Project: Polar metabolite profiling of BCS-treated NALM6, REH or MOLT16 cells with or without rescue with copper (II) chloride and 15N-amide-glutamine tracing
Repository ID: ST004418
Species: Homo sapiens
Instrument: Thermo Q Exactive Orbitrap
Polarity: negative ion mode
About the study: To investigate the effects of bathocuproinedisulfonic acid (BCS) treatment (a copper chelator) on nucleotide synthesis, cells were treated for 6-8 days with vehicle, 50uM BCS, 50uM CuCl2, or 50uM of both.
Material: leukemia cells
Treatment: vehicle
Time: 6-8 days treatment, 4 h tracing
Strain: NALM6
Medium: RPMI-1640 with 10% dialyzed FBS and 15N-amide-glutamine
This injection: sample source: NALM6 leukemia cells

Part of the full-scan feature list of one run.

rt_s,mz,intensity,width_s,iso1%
8,138.021,3.5e5,16,-
11,166.056,3.1e5,6,-
17,81.046,4.3e5,11,-
25,132.058,3.7e5,6,-
25,145.053,2.1e5,6,-
25,121.054,1.9e5,6,-
25,148.053,1.9e5,6,-
25,163.064,1.8e5,6,-
25,130.043,1.5e5,6,-
25,133.054,1.5e5,6,-
31,106.042,1.7e6,6,-
31,109.042,8.4e5,6,-
31,132.058,4.8e5,6,-
31,83.025,4.2e5,23,-
31,163.064,3.5e5,6,-
31,148.053,3.4e5,6,-
31,121.054,3.2e5,6,-
31,145.053,2.8e5,6,-
31,136.053,2.7e5,6,-
31,120.058,2.6e5,6,-
31,82.041,2.5e5,6,-
31,134.038,2.2e5,6,-
31,171.069,2.1e5,6,-
31,150.069,2.0e5,6,-
31,122.038,1.8e5,6,-
31,133.054,1.7e5,6,-
31,162.069,1.7e5,6,-
31,157.053,1.6e5,6,-
31,118.043,1.6e5,6,-
31,147.069,1.6e5,6,-
31,159.069,1.4e5,6,-
38,166.056,3.5e5,16,-
38,138.021,3.4e5,20,-
55,109.042,2.9e5,14,-
57,232.926,2.7e5,3,-
57,257.982,1.4e5,3,-
57,325.185,1.4e5,3,20
62,166.056,3.5e5,9,-
67,166.056,3.3e5,5,-
70,81.046,5.2e5,57,-
73,166.056,3.5e5,6,-
76,138.021,3.3e5,26,-
80,166.056,3.5e5,8,-
81,81.046,4.5e5,14,-
89,166.056,3.6e5,9,-
98,819.520,3.8e5,11,47
98,821.533,1.5e5,9,38
98,745.505,1.3e5,10,-
100,788.547,1.2e6,16,48
100,747.520,7.5e5,13,55
100,773.535,3.2e5,9,59
100,810.531,3.1e5,15,46
100,863.566,3.0e5,16,43
100,775.550,1.8e5,12,-
101,484.307,4.0e5,13,26
101,654.304,7.6e5,12,30
101,883.536,6.4e5,15,56
101,760.515,5.1e5,15,44
101,786.531,4.5e5,15,49
101,834.531,4.3e5,13,79
101,812.547,4.3e5,15,49
101,861.551,3.9e5,15,57
101,836.544,3.9e5,13,51
101,857.520,2.1e5,13,53
102,328.287,1.5e5,11,-
102,434.310,1.4e5,13,-
103,311.169,8.7e5,15,18
103,722.515,4.6e5,48,-
103,312.292,4.5e5,12,26
103,339.200,4.4e5,13,-
103,132.058,3.8e5,9,-
103,284.260,3.5e5,12,-
103,768.553,2.5e5,35,36
103,393.769,2.2e5,13,43
103,282.281,1.8e5,13,-
103,148.053,1.6e5,9,-
103,157.053,1.5e5,10,-
104,325.185,1.3e6,13,18
104,298.943,6.7e5,10,-
104,265.148,6.1e5,12,-
104,764.525,4.4e5,32,-
104,738.510,2.2e5,22,60
104,124.053,2.0e5,12,-
104,130.043,1.7e5,9,-
104,171.069,1.6e5,9,-
105,456.964,1.7e5,12,-
105,766.541,1.1e6,56,51
105,821.576,1.0e6,72,30
105,275.980,5.8e5,22,-
105,844.572,4.8e5,46,58
105,243.017,4.2e5,22,-
105,244.009,2.7e5,15,-
105,168.967,2.4e5,22,-
105,378.812,2.2e5,12,-
105,427.000,2.1e5,15,-
105,350.012,2.0e5,11,-
105,894.587,1.4e5,37,-
107,248.081,4.5e5,19,-
107,378.975,1.8e5,23,-
107,846.588,1.2e6,65,52
107,792.541,1.1e6,53,-
107,870.588,5.8e5,46,-
107,842.557,5.7e5,38,50
107,297.154,3.8e5,13,-
107,259.985,3.7e5,22,-
107,794.554,3.3e5,54,-
107,750.546,2.9e5,65,51
107,135.947,2.7e5,128,-
107,765.528,2.1e5,29,-
107,806.593,2.1e5,57,-
107,120.058,2.1e5,10,-
107,723.518,2.0e5,34,-
107,92.026,1.8e5,117,-
107,163.064,1.4e5,9,-
108,347.035,1.4e6,22,21
108,420.034,2.8e5,19,-
108,253.218,2.1e5,17,-
108,332.006,1.9e6,22,-
108,152.990,1.7e6,28,10
108,454.969,1.4e6,27,-
108,349.009,1.4e6,22,-
108,364.986,1.1e6,23,17
108,281.249,8.5e5,18,29
108,276.988,7.0e5,22,-
108,265.029,6.8e5,22,19
108,180.014,6.8e5,23,13
108,294.180,6.7e5,16,-
108,868.572,5.8e5,32,61
108,391.025,5.2e5,13,-
108,260.993,4.6e5,25,-
108,485.993,4.2e5,34,-
108,241.218,4.1e5,15,20
108,798.250,3.5e5,16,-
108,269.249,3.1e5,11,-
108,447.135,2.8e5,15,28
108,310.175,2.4e5,16,-
108,279.160,2.3e5,13,-
108,746.513,2.3e5,18,-
108,778.561,2.2e5,34,54
108,305.019,2.1e5,17,-
108,290.991,2.0e5,19,-
108,105.752,2.0e5,22,-
108,892.572,2.0e5,28,55
108,872.601,1.8e5,57,-
108,423.234,1.8e5,14,-
108,94.754,1.7e5,22,-
108,179.018,1.7e5,22,-
108,379.208,1.5e5,10,-
108,108.005,1.5e5,18,-
108,854.593,1.4e5,19,-
108,369.302,1.3e5,13,-
108,336.328,1.3e5,16,-
110,224.003,3.7e5,23,-
110,426.988,1.8e5,12,-
110,820.573,1.9e6,77,-
110,374.246,1.5e6,20,27
110,818.557,7.6e5,46,52
110,151.982,2.8e5,16,-
110,422.772,2.2e5,8,-
110,94.115,2.0e5,17,-
110,337.013,1.9e5,16,-
110,866.556,1.6e5,29,-
110,257.990,1.6e5,22,-
110,716.525,1.5e5,68,-
110,289.981,1.5e5,6,-
110,743.544,1.5e5,48,-
110,506.979,1.5e5,25,-
110,806.557,1.5e5,26,-
111,239.130,1.6e5,22,-
111,227.203,6.3e5,20,17
111,423.021,3.6e5,20,-
111,379.028,3.5e5,22,-
111,828.578,2.2e5,29,-
111,152.986,1.8e5,28,-
111,213.187,1.5e5,25,-
111,135.988,1.3e5,20,-
113,185.970,2.3e5,31,-
113,122.993,1.8e5,34,-
113,790.524,1.6e5,10,-
114,381.012,1.3e6,22,-
114,309.171,1.3e6,16,-
114,408.981,7.5e5,20,21
114,335.010,6.6e5,21,-
114,793.544,4.9e5,46,-
114,274.003,3.5e5,13,23
114,205.161,3.1e5,46,-
114,764.565,2.7e5,38,-
114,423.228,2.2e5,20,23
114,423.036,2.2e5,22,-
114,379.040,2.1e5,22,-
114,212.003,2.1e5,28,-
114,379.203,2.1e5,20,18
114,350.016,1.9e5,15,-
114,269.213,1.5e5,14,-
114,422.759,1.4e5,13,-
114,799.253,1.4e5,16,-
114,318.999,1.4e5,15,-
115,455.973,2.4e5,22,-
115,393.023,2.3e5,22,39
115,422.773,1.3e5,8,-
